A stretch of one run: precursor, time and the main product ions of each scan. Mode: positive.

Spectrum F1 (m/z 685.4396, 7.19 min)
[120.947, 1]
[134.965, 1]
[156.954, 1]
[184.859, 1]
[185.860, 1]
[226.857, 1]
[242.829, 1]
[346.776, 1]
[519.256, 6]
[520.257, 1]
[683.380, 1]
[683.572, 1]
[685.438, 100]

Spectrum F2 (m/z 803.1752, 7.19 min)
[136.963, 5]
[146.946, 5]
[210.993, 5]
[285.019, 20]
[359.044, 61]
[360.046, 16]
[361.043, 9]
[467.096, 76]
[468.096, 28]
[469.093, 21]
[470.096, 7]
[541.118, 100]
[542.118, 50]
[543.116, 29]
[544.119, 11]
[615.140, 7]
[616.143, 5]
[803.177, 5]

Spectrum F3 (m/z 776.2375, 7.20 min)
[223.038, 31]
[225.020, 11]
[281.033, 12]
[284.992, 17]
[297.066, 12]
[299.044, 47]
[300.045, 8]
[341.003, 7]
[355.057, 100]
[356.059, 37]
[357.053, 17]
[359.015, 32]
[360.017, 9]
[371.089, 38]
[372.089, 12]
[373.076, 9]
[429.081, 26]
[445.113, 10]

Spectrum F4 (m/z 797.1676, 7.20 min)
[104.949, 8]
[132.947, 5]
[184.856, 5]
[210.994, 4]
[227.171, 3]
[242.821, 4]
[285.018, 18]
[346.777, 4]
[359.046, 41]
[366.806, 4]
[433.068, 4]
[467.096, 81]
[541.116, 100]
[542.128, 4]
[615.145, 14]
[795.416, 3]
[795.566, 4]
[797.167, 34]

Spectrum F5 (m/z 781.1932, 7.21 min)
[146.946, 1]
[223.038, 2]
[224.037, 1]
[284.992, 1]
[299.046, 2]
[300.046, 1]
[301.042, 1]
[355.058, 3]
[356.058, 2]
[357.056, 3]
[359.017, 1]
[360.018, 1]
[361.014, 1]
[372.087, 1]
[373.088, 1]
[431.079, 1]
[721.483, 1]
[781.193, 100]

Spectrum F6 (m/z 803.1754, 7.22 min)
[136.962, 5]
[285.020, 19]
[286.022, 3]
[359.044, 60]
[360.045, 17]
[361.044, 11]
[467.095, 79]
[468.097, 32]
[469.094, 20]
[470.094, 7]
[541.118, 100]
[542.119, 50]
[543.116, 35]
[544.116, 11]
[615.138, 7]
[616.140, 5]
[617.139, 4]
[803.174, 4]

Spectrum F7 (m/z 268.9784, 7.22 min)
[104.948, 100]
[105.956, 5]
[148.052, 6]
[184.862, 17]
[186.967, 18]

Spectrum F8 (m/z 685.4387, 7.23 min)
[120.948, 1]
[134.962, 1]
[184.859, 2]
[185.860, 1]
[186.962, 1]
[284.793, 1]
[519.258, 4]
[520.266, 2]
[685.438, 100]

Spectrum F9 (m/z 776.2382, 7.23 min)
[167.023, 8]
[223.038, 33]
[225.018, 11]
[281.032, 10]
[284.991, 23]
[297.065, 11]
[299.044, 46]
[300.045, 14]
[355.057, 100]
[356.057, 36]
[357.055, 24]
[359.015, 41]
[360.017, 13]
[361.016, 8]
[371.090, 31]
[372.090, 12]
[429.079, 21]
[430.081, 9]

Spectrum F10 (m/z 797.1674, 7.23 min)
[136.962, 4]
[138.055, 3]
[156.951, 2]
[175.003, 3]
[210.997, 4]
[285.019, 15]
[346.778, 3]
[359.045, 41]
[433.063, 4]
[467.096, 66]
[468.106, 2]
[541.118, 100]
[542.120, 5]
[615.135, 5]
[617.507, 2]
[795.406, 3]
[797.170, 29]

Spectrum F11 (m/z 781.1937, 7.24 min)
[146.945, 1]
[184.043, 1]
[223.038, 1]
[284.991, 1]
[299.046, 1]
[300.044, 1]
[301.042, 1]
[355.057, 2]
[356.058, 2]
[357.056, 2]
[359.017, 1]
[361.014, 1]
[371.089, 1]
[373.086, 1]
[431.076, 1]
[597.484, 1]
[721.484, 1]
[781.194, 100]

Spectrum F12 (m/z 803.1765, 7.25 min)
[136.963, 6]
[285.021, 22]
[286.021, 5]
[287.018, 5]
[359.044, 73]
[360.046, 18]
[361.044, 9]
[467.095, 82]
[468.097, 38]
[469.095, 21]
[470.093, 5]
[541.117, 100]
[542.119, 42]
[543.117, 39]
[544.119, 10]
[615.139, 7]
[616.140, 5]
[803.176, 5]

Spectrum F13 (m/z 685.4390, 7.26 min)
[104.947, 1]
[120.947, 1]
[184.859, 1]
[284.797, 1]
[519.259, 4]
[520.261, 2]
[683.429, 1]
[685.439, 100]

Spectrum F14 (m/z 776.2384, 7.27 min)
[167.022, 10]
[223.037, 35]
[225.018, 14]
[281.030, 16]
[284.990, 19]
[297.066, 13]
[299.043, 49]
[300.045, 18]
[301.044, 10]
[355.057, 100]
[356.059, 39]
[357.054, 20]
[359.015, 28]
[360.017, 13]
[371.090, 33]
[372.090, 14]
[429.078, 24]
[445.112, 10]

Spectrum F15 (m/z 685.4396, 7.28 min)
[184.859, 2]
[519.258, 4]
[520.261, 2]
[685.440, 100]

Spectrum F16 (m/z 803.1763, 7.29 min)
[136.964, 9]
[146.946, 4]
[285.018, 23]
[359.045, 59]
[360.044, 18]
[361.042, 11]
[467.097, 85]
[468.097, 35]
[469.096, 19]
[470.096, 6]
[541.119, 100]
[542.120, 49]
[543.116, 35]
[544.119, 11]
[545.120, 4]
[615.140, 8]
[617.140, 5]
[803.188, 6]

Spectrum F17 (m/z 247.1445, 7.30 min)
[80.899, 6]
[104.948, 12]
[107.018, 5]
[107.925, 5]
[124.047, 100]
[148.051, 29]
[165.081, 9]
[184.857, 18]
[185.859, 11]

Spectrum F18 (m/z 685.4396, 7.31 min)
[134.962, 1]
[184.858, 1]
[346.774, 1]
[519.258, 3]
[520.257, 2]
[685.439, 100]

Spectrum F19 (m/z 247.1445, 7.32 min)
[82.895, 6]
[83.011, 6]
[104.948, 18]
[107.017, 13]
[124.048, 100]
[125.050, 7]
[148.049, 27]
[149.056, 6]
[160.985, 5]
[165.079, 10]
[184.859, 11]

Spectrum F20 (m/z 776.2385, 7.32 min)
[110.017, 12]
[167.023, 14]
[223.039, 45]
[224.039, 10]
[225.018, 16]
[281.029, 14]
[284.991, 20]
[297.066, 12]
[299.044, 53]
[300.048, 15]
[355.058, 100]
[356.057, 33]
[357.056, 30]
[359.016, 36]
[360.017, 14]
[371.088, 36]
[372.092, 14]
[429.081, 35]

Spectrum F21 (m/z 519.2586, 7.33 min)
[71.928, 2]
[104.948, 3]
[120.944, 1]
[134.965, 4]
[160.984, 2]
[176.036, 2]
[184.859, 12]
[186.962, 3]
[279.102, 2]
[296.889, 2]
[313.181, 2]
[335.207, 2]
[355.065, 1]
[517.428, 3]
[519.258, 100]

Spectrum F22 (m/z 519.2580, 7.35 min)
[104.947, 4]
[120.948, 2]
[176.982, 2]
[184.859, 13]
[186.966, 4]
[200.838, 1]
[221.081, 1]
[235.063, 2]
[237.010, 2]
[268.978, 1]
[516.452, 3]
[517.365, 3]
[519.257, 100]

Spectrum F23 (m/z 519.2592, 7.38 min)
[104.949, 4]
[120.952, 3]
[134.968, 2]
[160.984, 3]
[176.980, 2]
[184.859, 14]
[186.965, 2]
[261.132, 2]
[266.883, 1]
[268.982, 2]
[320.325, 2]
[517.365, 2]
[517.463, 3]
[519.258, 100]

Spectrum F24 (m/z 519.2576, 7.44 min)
[104.951, 4]
[156.953, 2]
[160.985, 2]
[175.004, 3]
[184.858, 11]
[186.965, 3]
[196.963, 1]
[204.890, 1]
[266.870, 3]
[268.974, 2]
[284.793, 2]
[517.263, 1]
[517.345, 2]
[517.379, 3]
[517.450, 2]
[519.258, 100]

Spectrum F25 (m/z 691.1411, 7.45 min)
[104.947, 7]
[107.925, 4]
[120.945, 3]
[162.873, 2]
[184.860, 4]
[186.964, 2]
[223.045, 3]
[284.791, 3]
[299.043, 3]
[495.265, 2]
[553.456, 3]
[607.386, 3]
[663.465, 2]
[687.448, 17]
[688.456, 14]
[689.451, 4]
[689.589, 5]
[691.140, 100]

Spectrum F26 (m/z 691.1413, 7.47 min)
[120.947, 4]
[137.019, 4]
[156.955, 3]
[184.857, 15]
[186.968, 4]
[266.872, 5]
[268.980, 4]
[284.794, 5]
[300.043, 4]
[357.057, 4]
[609.427, 3]
[663.460, 4]
[687.443, 35]
[688.450, 26]
[689.453, 8]
[689.509, 7]
[689.578, 7]
[691.139, 100]

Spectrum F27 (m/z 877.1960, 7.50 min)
[210.990, 3]
[285.022, 4]
[359.043, 31]
[360.044, 11]
[361.041, 5]
[433.069, 30]
[434.068, 12]
[435.066, 9]
[467.095, 32]
[468.098, 16]
[469.091, 9]
[541.117, 100]
[542.117, 42]
[543.114, 31]
[544.114, 9]
[615.139, 10]
[616.141, 8]
[617.141, 4]

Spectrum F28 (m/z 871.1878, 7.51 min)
[134.962, 4]
[156.950, 4]
[175.004, 4]
[184.860, 5]
[186.965, 4]
[228.959, 4]
[359.045, 26]
[433.064, 30]
[467.095, 26]
[468.088, 5]
[541.117, 100]
[542.125, 13]
[615.140, 20]
[869.482, 4]
[871.188, 37]

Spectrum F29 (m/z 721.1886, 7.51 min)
[72.996, 2]
[134.963, 2]
[153.017, 1]
[156.951, 2]
[160.984, 2]
[176.982, 2]
[184.858, 3]
[186.966, 2]
[228.958, 2]
[266.873, 2]
[268.991, 2]
[282.861, 1]
[559.520, 2]
[685.437, 100]
[686.447, 6]
[719.475, 2]
[721.187, 16]

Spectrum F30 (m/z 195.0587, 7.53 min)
[68.992, 2]
[83.011, 6]
[108.998, 3]
[110.028, 28]
[123.001, 12]
[138.028, 100]
[139.031, 6]
[195.059, 27]

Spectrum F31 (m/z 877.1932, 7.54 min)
[136.962, 4]
[359.044, 31]
[360.045, 8]
[361.042, 4]
[433.066, 34]
[434.068, 15]
[435.064, 6]
[467.096, 37]
[468.097, 17]
[469.092, 10]
[541.117, 100]
[542.117, 44]
[543.116, 26]
[544.115, 10]
[545.114, 3]
[615.138, 10]
[616.135, 5]
[617.137, 4]

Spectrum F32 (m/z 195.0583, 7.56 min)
[83.011, 5]
[108.994, 2]
[110.028, 15]
[111.010, 1]
[111.034, 1]
[123.002, 10]
[138.028, 100]
[139.032, 6]
[195.059, 26]

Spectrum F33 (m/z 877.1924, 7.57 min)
[210.992, 3]
[359.043, 30]
[360.045, 9]
[361.043, 5]
[433.067, 33]
[434.067, 12]
[435.065, 7]
[467.095, 35]
[468.096, 16]
[469.095, 10]
[541.116, 100]
[542.117, 48]
[543.116, 34]
[544.116, 9]
[545.113, 4]
[615.136, 10]
[616.138, 7]
[617.139, 5]

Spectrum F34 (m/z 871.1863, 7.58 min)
[210.994, 5]
[268.976, 2]
[285.020, 3]
[359.043, 23]
[433.066, 25]
[467.094, 36]
[468.095, 4]
[541.117, 100]
[542.120, 9]
[615.139, 14]
[616.136, 3]
[685.439, 2]
[689.166, 2]
[871.185, 27]

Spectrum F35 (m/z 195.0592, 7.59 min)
[68.993, 2]
[80.995, 1]
[83.011, 7]
[108.996, 5]
[110.029, 19]
[111.022, 1]
[123.002, 10]
[138.029, 100]
[139.033, 3]
[195.059, 33]

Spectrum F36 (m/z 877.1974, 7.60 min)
[210.992, 3]
[285.020, 3]
[359.045, 30]
[360.044, 9]
[361.042, 5]
[433.068, 31]
[434.068, 11]
[435.065, 7]
[467.096, 36]
[468.097, 16]
[469.095, 10]
[541.118, 100]
[542.119, 45]
[543.116, 31]
[544.116, 9]
[615.139, 11]
[616.140, 7]
[617.140, 5]

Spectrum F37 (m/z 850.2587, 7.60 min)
[223.038, 20]
[281.034, 9]
[284.990, 16]
[297.066, 8]
[299.044, 40]
[300.044, 9]
[355.057, 100]
[356.057, 32]
[357.054, 19]
[359.016, 31]
[360.018, 11]
[361.014, 8]
[371.090, 42]
[372.090, 12]
[373.082, 11]
[429.081, 23]
[445.114, 12]
[685.439, 17]

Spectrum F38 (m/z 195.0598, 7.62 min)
[68.992, 2]
[83.012, 5]
[108.997, 4]
[110.029, 31]
[111.013, 3]
[123.003, 12]
[124.007, 2]
[138.029, 100]
[139.033, 5]
[195.059, 35]

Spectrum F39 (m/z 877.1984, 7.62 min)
[210.993, 3]
[285.019, 5]
[359.045, 34]
[360.047, 11]
[361.045, 4]
[433.069, 32]
[434.069, 10]
[435.067, 7]
[467.098, 38]
[468.099, 15]
[469.098, 9]
[541.120, 100]
[542.120, 48]
[543.119, 34]
[544.118, 9]
[615.141, 12]
[616.140, 7]
[617.141, 4]

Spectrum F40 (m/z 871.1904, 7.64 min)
[107.925, 5]
[120.948, 8]
[184.856, 6]
[238.929, 4]
[284.966, 6]
[285.018, 8]
[346.779, 6]
[359.044, 30]
[433.071, 32]
[467.096, 47]
[541.117, 100]
[542.114, 5]
[615.141, 14]
[647.378, 4]
[871.192, 41]

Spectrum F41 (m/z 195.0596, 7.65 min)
[83.011, 7]
[96.997, 1]
[107.028, 1]
[108.997, 3]
[110.028, 28]
[111.032, 1]
[123.003, 12]
[136.013, 1]
[137.997, 1]
[138.029, 100]
[139.031, 5]
[195.059, 27]

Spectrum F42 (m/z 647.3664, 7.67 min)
[104.948, 3]
[134.966, 7]
[156.953, 2]
[160.987, 3]
[162.965, 2]
[184.863, 4]
[218.988, 2]
[237.010, 3]
[257.071, 2]
[303.104, 2]
[315.174, 2]
[337.088, 2]
[587.553, 3]
[608.416, 2]
[645.308, 2]
[645.513, 3]
[647.367, 100]

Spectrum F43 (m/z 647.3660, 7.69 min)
[120.945, 2]
[134.965, 4]
[156.952, 2]
[160.985, 2]
[162.962, 2]
[195.064, 2]
[281.120, 1]
[337.090, 1]
[608.430, 1]
[644.604, 1]
[645.349, 2]
[645.550, 1]
[647.364, 100]

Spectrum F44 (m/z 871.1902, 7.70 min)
[120.945, 6]
[134.963, 5]
[210.991, 5]
[247.144, 8]
[287.105, 5]
[359.044, 30]
[433.070, 35]
[434.079, 5]
[467.094, 33]
[541.117, 100]
[542.123, 10]
[615.138, 27]
[869.252, 5]
[871.184, 45]

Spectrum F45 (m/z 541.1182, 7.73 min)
[104.946, 4]
[120.945, 2]
[134.965, 4]
[156.952, 2]
[160.985, 3]
[176.007, 2]
[184.859, 6]
[256.243, 2]
[281.030, 2]
[299.040, 5]
[300.050, 3]
[301.042, 6]
[302.052, 2]
[346.960, 2]
[361.018, 2]
[417.025, 2]
[497.277, 2]
[541.119, 100]

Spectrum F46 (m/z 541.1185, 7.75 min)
[104.947, 3]
[120.946, 2]
[134.965, 8]
[149.010, 2]
[162.962, 2]
[176.980, 4]
[184.859, 4]
[186.964, 2]
[223.068, 2]
[256.247, 2]
[299.043, 2]
[300.045, 2]
[301.043, 6]
[302.047, 3]
[344.959, 2]
[346.957, 2]
[417.028, 3]
[541.119, 100]

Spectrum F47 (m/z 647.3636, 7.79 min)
[104.946, 1]
[134.967, 4]
[156.953, 2]
[175.000, 2]
[184.857, 3]
[337.088, 2]
[587.423, 1]
[587.542, 2]
[608.422, 11]
[609.425, 9]
[610.429, 2]
[644.546, 2]
[645.550, 3]
[647.363, 100]

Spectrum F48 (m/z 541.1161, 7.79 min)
[104.950, 8]
[120.946, 8]
[132.948, 5]
[134.964, 16]
[160.986, 6]
[162.964, 4]
[167.022, 6]
[175.003, 5]
[184.858, 13]
[185.862, 5]
[197.052, 6]
[237.094, 4]
[296.885, 5]
[301.041, 11]
[311.276, 5]
[322.896, 5]
[539.310, 8]
[541.117, 100]

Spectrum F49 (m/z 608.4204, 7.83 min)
[104.948, 4]
[120.946, 6]
[123.003, 2]
[132.945, 2]
[134.964, 4]
[175.002, 4]
[176.037, 2]
[184.856, 2]
[186.968, 2]
[235.964, 2]
[266.869, 2]
[268.982, 3]
[282.259, 2]
[310.295, 3]
[337.092, 2]
[605.415, 2]
[608.420, 100]

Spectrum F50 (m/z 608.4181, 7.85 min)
[104.948, 2]
[120.947, 2]
[134.964, 3]
[156.953, 3]
[160.986, 1]
[162.964, 1]
[176.036, 2]
[176.984, 2]
[184.859, 3]
[185.864, 1]
[193.056, 1]
[197.051, 1]
[235.976, 1]
[282.257, 4]
[286.075, 1]
[441.230, 1]
[605.416, 1]
[608.421, 100]

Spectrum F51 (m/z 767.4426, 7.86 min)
[101.070, 2]
[102.082, 6]
[104.949, 6]
[110.016, 5]
[134.965, 3]
[160.988, 3]
[175.000, 5]
[258.994, 3]
[519.257, 6]
[520.266, 2]
[608.419, 7]
[685.436, 100]
[686.441, 42]
[687.440, 9]
[765.160, 39]
[765.541, 2]
[765.643, 3]

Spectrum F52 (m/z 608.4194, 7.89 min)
[104.945, 1]
[132.950, 1]
[134.962, 2]
[160.986, 3]
[175.005, 1]
[176.979, 1]
[184.858, 4]
[186.963, 2]
[282.261, 1]
[293.120, 1]
[337.087, 1]
[565.567, 2]
[571.009, 1]
[605.319, 1]
[605.419, 1]
[605.562, 1]
[606.677, 1]
[608.419, 100]

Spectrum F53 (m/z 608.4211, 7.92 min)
[104.947, 6]
[134.969, 4]
[137.020, 4]
[160.984, 9]
[175.004, 6]
[176.983, 4]
[184.859, 7]
[186.966, 12]
[207.074, 3]
[268.984, 5]
[282.262, 5]
[299.286, 4]
[310.296, 5]
[605.324, 5]
[605.429, 4]
[606.435, 6]
[608.419, 100]

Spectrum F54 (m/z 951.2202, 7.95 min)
[285.020, 5]
[359.043, 8]
[433.068, 43]
[434.070, 13]
[435.068, 7]
[467.097, 29]
[468.098, 13]
[469.093, 13]
[507.091, 18]
[508.092, 12]
[541.119, 100]
[542.120, 48]
[543.118, 35]
[544.118, 9]
[615.139, 25]
[616.141, 11]
[617.140, 10]
[948.202, 5]

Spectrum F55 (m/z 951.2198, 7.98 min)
[359.044, 7]
[433.070, 39]
[434.068, 14]
[435.069, 9]
[467.097, 28]
[468.096, 11]
[469.095, 8]
[507.091, 18]
[508.094, 5]
[509.089, 5]
[541.120, 100]
[542.120, 48]
[543.117, 29]
[544.118, 12]
[545.115, 3]
[615.144, 22]
[616.146, 15]
[617.146, 6]

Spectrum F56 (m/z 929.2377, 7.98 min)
[223.040, 6]
[284.993, 5]
[299.046, 10]
[300.046, 4]
[355.058, 19]
[356.058, 10]
[357.054, 8]
[358.056, 6]
[359.015, 9]
[360.015, 6]
[361.011, 5]
[371.090, 10]
[372.090, 5]
[373.089, 6]
[429.080, 8]
[430.082, 7]
[431.080, 5]
[929.236, 100]

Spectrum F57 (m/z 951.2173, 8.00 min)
[359.043, 6]
[433.067, 45]
[434.068, 13]
[435.065, 8]
[467.096, 28]
[468.095, 13]
[469.093, 11]
[507.089, 16]
[508.091, 6]
[509.090, 5]
[541.118, 100]
[542.118, 48]
[543.118, 34]
[544.116, 11]
[615.141, 24]
[616.141, 12]
[617.140, 7]
[948.200, 3]

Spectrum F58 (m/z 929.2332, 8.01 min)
[223.038, 8]
[284.990, 6]
[299.043, 11]
[300.043, 5]
[355.057, 26]
[356.057, 18]
[357.055, 16]
[359.016, 7]
[360.019, 6]
[361.018, 5]
[371.089, 15]
[372.089, 7]
[373.088, 8]
[374.085, 6]
[429.077, 6]
[431.077, 8]
[447.112, 5]
[929.234, 100]

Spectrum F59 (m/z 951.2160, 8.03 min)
[285.018, 4]
[359.044, 9]
[433.066, 41]
[434.068, 15]
[435.065, 9]
[467.095, 29]
[468.096, 11]
[469.093, 8]
[507.090, 16]
[508.092, 4]
[509.089, 4]
[541.117, 100]
[542.118, 52]
[543.114, 36]
[544.113, 9]
[615.139, 22]
[616.139, 12]
[617.136, 10]

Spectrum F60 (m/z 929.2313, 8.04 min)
[223.037, 8]
[284.990, 5]
[299.043, 11]
[300.044, 5]
[355.055, 29]
[356.057, 18]
[357.054, 15]
[358.055, 6]
[359.017, 9]
[360.015, 7]
[361.014, 6]
[371.087, 12]
[372.089, 9]
[373.087, 11]
[429.079, 8]
[430.079, 6]
[431.079, 8]
[929.232, 100]

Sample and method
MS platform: impact HD
Sample: run type: blank
Study: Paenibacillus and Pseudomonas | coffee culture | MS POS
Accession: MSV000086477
